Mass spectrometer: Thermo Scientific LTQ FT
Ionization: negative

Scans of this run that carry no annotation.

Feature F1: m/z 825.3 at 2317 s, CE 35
300.0;6|591.0;5|609.1;5|723.1;48|724.0;18|741.1;100|742.1;32

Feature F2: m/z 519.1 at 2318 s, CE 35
475.0;100

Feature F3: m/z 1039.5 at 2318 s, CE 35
993.2;100

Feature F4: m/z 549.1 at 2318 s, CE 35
271.0;22|505.0;100

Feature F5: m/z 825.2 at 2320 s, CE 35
300.0;5|301.0;5|723.1;44|724.1;14|741.1;100|742.1;32

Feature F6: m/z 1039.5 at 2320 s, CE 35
993.2;100

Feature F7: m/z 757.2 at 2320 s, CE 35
323.1;5|485.0;14|595.0;100|596.0;26

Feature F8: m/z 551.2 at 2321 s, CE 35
160.9;15|179.1;7|221.1;8|227.0;18|271.1;34|272.0;9|277.1;6|323.0;100|324.1;17|389.1;6|506.0;37|507.1;13

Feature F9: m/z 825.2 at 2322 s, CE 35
300.1;6|723.1;40|724.1;10|741.1;100|742.1;32

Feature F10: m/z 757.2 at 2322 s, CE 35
323.1;7|485.1;14|595.1;100|596.1;30

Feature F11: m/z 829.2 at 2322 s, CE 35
707.1;100|708.1;33|743.0;8

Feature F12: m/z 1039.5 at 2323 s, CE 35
993.2;100

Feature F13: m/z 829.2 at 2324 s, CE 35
707.1;100|708.1;33|743.3;4

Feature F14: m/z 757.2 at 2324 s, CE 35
323.0;6|485.0;13|595.1;100|596.2;24

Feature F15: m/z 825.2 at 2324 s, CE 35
301.1;4|609.2;4|723.1;39|724.2;11|741.1;100|742.2;31

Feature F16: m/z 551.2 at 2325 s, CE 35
161.0;12|178.9;8|221.0;7|227.1;16|271.0;44|272.0;11|277.1;6|323.0;100|324.1;14|389.1;4|506.0;14|507.2;4

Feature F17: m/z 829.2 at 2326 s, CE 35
707.1;100|708.1;32

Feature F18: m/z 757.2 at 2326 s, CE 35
323.0;8|485.0;14|595.0;100|596.0;28

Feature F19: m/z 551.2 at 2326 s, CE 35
160.9;13|179.0;7|221.1;6|227.0;20|271.0;50|272.1;9|277.1;8|323.0;100|324.1;15|389.0;4|506.0;6|507.1;4

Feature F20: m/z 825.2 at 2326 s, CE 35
300.0;5|723.1;38|724.2;13|741.0;100|742.2;32

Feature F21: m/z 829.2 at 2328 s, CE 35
707.0;100|708.1;31

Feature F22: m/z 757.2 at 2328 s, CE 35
323.0;7|485.1;17|595.0;100|596.0;30

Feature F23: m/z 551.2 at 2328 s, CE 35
161.0;14|179.1;6|221.1;8|227.1;16|271.0;51|271.9;13|277.2;6|323.0;100|324.0;12|389.0;5

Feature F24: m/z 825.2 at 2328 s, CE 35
300.0;5|533.3;6|591.1;4|609.1;4|723.0;43|724.0;13|741.1;100|742.2;32|779.1;4

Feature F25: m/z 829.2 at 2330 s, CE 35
707.1;100|708.1;31

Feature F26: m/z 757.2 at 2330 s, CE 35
323.1;5|485.1;20|486.1;5|595.0;100|596.0;29

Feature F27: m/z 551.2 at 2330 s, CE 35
161.0;12|179.0;5|220.9;5|227.1;15|271.0;50|272.0;15|277.2;10|323.0;100|324.2;11|389.0;5

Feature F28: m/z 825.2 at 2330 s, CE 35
301.0;5|533.1;7|609.1;4|660.9;6|677.0;5|723.1;43|724.2;14|741.1;100|742.1;28

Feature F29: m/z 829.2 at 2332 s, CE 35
707.1;100|708.1;32

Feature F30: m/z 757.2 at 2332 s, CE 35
323.1;7|485.1;37|486.1;8|594.9;100|596.0;28

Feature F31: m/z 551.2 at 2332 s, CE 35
160.9;15|179.0;5|220.9;8|227.0;17|270.9;50|272.0;13|277.1;7|323.0;100|324.1;17|389.1;4|506.0;6|507.2;7

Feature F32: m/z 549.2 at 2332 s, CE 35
271.0;100|272.0;9|277.0;14|287.1;5|502.6;5|505.1;19|516.9;10

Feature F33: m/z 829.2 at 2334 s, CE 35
707.1;100|708.1;32

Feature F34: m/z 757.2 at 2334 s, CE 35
323.2;5|485.1;47|486.2;9|595.0;100|596.0;30|711.0;6

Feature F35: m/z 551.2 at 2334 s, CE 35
161.0;13|177.1;5|179.0;5|220.9;9|227.0;14|271.0;48|272.0;11|277.2;7|323.0;100|324.1;13|505.1;6|506.0;8|507.2;10|518.0;4

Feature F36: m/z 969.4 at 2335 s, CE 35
659.2;6|677.2;100|678.3;6|719.3;8|880.9;4|925.0;6|938.3;5

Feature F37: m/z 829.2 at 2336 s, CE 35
707.1;100|708.1;28

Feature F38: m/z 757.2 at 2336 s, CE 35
322.9;8|485.0;51|486.0;11|595.0;100|596.1;30|711.0;12|713.1;7

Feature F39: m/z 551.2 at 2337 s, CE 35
161.0;12|177.0;4|179.0;5|221.1;10|226.9;11|263.0;4|271.1;38|272.1;10|277.1;4|323.1;100|324.1;15|389.1;4|505.5;14|506.2;11|507.2;15|518.1;5

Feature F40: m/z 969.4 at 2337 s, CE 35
659.1;7|677.3;100|678.3;7|719.1;6|880.9;5|925.1;7
